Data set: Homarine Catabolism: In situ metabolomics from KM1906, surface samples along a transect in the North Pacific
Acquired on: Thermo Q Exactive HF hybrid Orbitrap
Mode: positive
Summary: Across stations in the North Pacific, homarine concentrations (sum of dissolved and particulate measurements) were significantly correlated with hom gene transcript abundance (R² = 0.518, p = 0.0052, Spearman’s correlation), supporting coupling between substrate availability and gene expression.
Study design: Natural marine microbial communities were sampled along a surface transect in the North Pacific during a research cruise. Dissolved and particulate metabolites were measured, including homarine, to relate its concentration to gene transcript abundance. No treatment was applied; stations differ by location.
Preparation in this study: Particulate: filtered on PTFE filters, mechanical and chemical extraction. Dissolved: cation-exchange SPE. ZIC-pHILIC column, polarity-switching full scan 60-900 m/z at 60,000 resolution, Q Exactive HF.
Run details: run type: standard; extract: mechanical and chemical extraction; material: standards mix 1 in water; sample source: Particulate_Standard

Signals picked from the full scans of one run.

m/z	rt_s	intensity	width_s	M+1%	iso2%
94.546	607	2.0e5	13	-	-
234.097	610	1.5e6	23	-	-
94.546	612	2.1e5	6	-	-
235.100	613	1.6e5	23	-	-
116.107	613	1.2e5	133	-	-
242.063	618	2.7e5	24	14	-
291.138	619	5.6e5	23	15	-
220.081	620	5.2e6	24	9	1
156.077	621	1.7e7	36	7	-
283.077	621	2.5e5	24	-	-
312.116	621	1.9e5	21	-	-
106.087	621	1.4e5	102	-	-
290.134	622	4.6e6	23	-	-
81.045	622	1.3e5	136	-	-
93.045	623	3.3e5	22	-	-
83.061	623	8.8e5	159	7	-
94.546	623	2.2e5	14	-	-
110.072	625	6.0e6	36	6	1
95.061	625	3.2e5	39	-	-
312.104	625	1.6e5	22	22	-
102.034	626	1.8e5	85	-	-
157.074	627	2.1e5	34	-	-
93.045	628	3.1e5	16	-	-
258.110	635	2.8e5	14	-	-
194.077	637	1.3e5	16	-	-
90.055	638	1.9e6	23	4	-
133.061	639	1.0e6	35	-	-
94.546	639	2.3e5	17	-	-
68.050	641	1.9e5	24	-	-
86.061	642	1.6e6	26	5	-
132.066	643	1.3e7	24	6	1
130.050	643	5.3e6	28	6	-
84.045	643	1.3e6	26	5	-
112.062	643	1.7e5	14	-	-
147.076	644	9.7e6	28	5	1
171.076	644	2.0e5	26	-	-
169.058	645	1.2e5	26	-	-
114.055	646	2.1e5	24	-	-
120.066	647	5.9e6	25	4	1
74.061	647	6.3e5	27	-	-
101.071	647	1.6e5	30	-	-
102.055	648	1.9e5	40	-	-
113.108	653	1.8e5	127	-	-
114.092	657	4.4e5	30	-	-
100.025	660	6.5e5	98	-	-
229.088	660	5.1e5	13	18	-
231.099	661	1.0e6	17	5	6
94.546	661	2.4e5	29	-	-
440.111	661	1.9e5	14	-	-
293.091	661	1.8e5	16	29	-
114.066	662	6.7e5	14	-	-
232.091	662	5.1e5	17	13	-
102.034	662	2.1e5	13	-	-
132.077	663	8.1e7	15	4	-
127.032	663	2.0e5	16	-	-
133.074	664	9.1e5	14	5	-
186.106	665	1.2e6	17	-	-
245.107	665	1.0e6	20	-	-
357.069	665	1.5e5	25	-	-
230.096	666	1.1e7	17	-	-
362.084	666	1.6e5	10	-	-
261.102	666	1.2e5	15	-	-
252.078	667	6.1e5	14	11	-
280.092	667	3.4e5	12	-	-
457.169	667	2.2e5	13	22	-
184.090	667	1.4e5	16	-	-
258.110	668	2.3e7	13	8	1
355.074	668	1.6e6	30	11	-
104.107	668	5.4e5	9	8	-
321.106	668	3.4e5	13	-	-
377.043	668	1.3e5	22	-	-
363.088	669	1.9e5	44	-	-
336.087	669	2.6e5	14	-	-
106.050	670	9.3e5	27	4	-
104.107	670	5.0e5	7	-	-
100.025	671	7.0e5	10	-	-
172.060	672	6.2e5	23	-	-
234.077	672	1.3e5	27	-	-
212.053	673	1.2e6	18	6	-
235.129	673	3.0e5	21	13	-
190.071	674	4.5e6	23	8	1
60.058	674	1.3e5	15	-	-
94.546	675	2.3e5	36	-	-
189.123	682	2.1e5	17	-	-
112.062	683	1.4e5	14	-	-
101.026	683	1.3e5	35	-	-
148.060	684	2.0e6	26	5	-
308.091	684	1.6e6	25	12	5
345.078	684	1.6e6	46	13	5
114.559	689	1.3e5	37	-	-
368.098	690	1.6e5	236	-	-
367.094	693	2.2e6	323	-	-
60.058	694	1.4e5	25	-	-
354.051	695	4.1e5	17	-	-
104.071	696	2.4e7	17	5	-
365.105	696	2.9e6	17	14	-
69.034	696	7.4e5	16	4	-
80.050	696	2.3e5	20	-	-
325.113	696	1.6e5	16	22	-
86.061	697	4.7e6	17	4	-
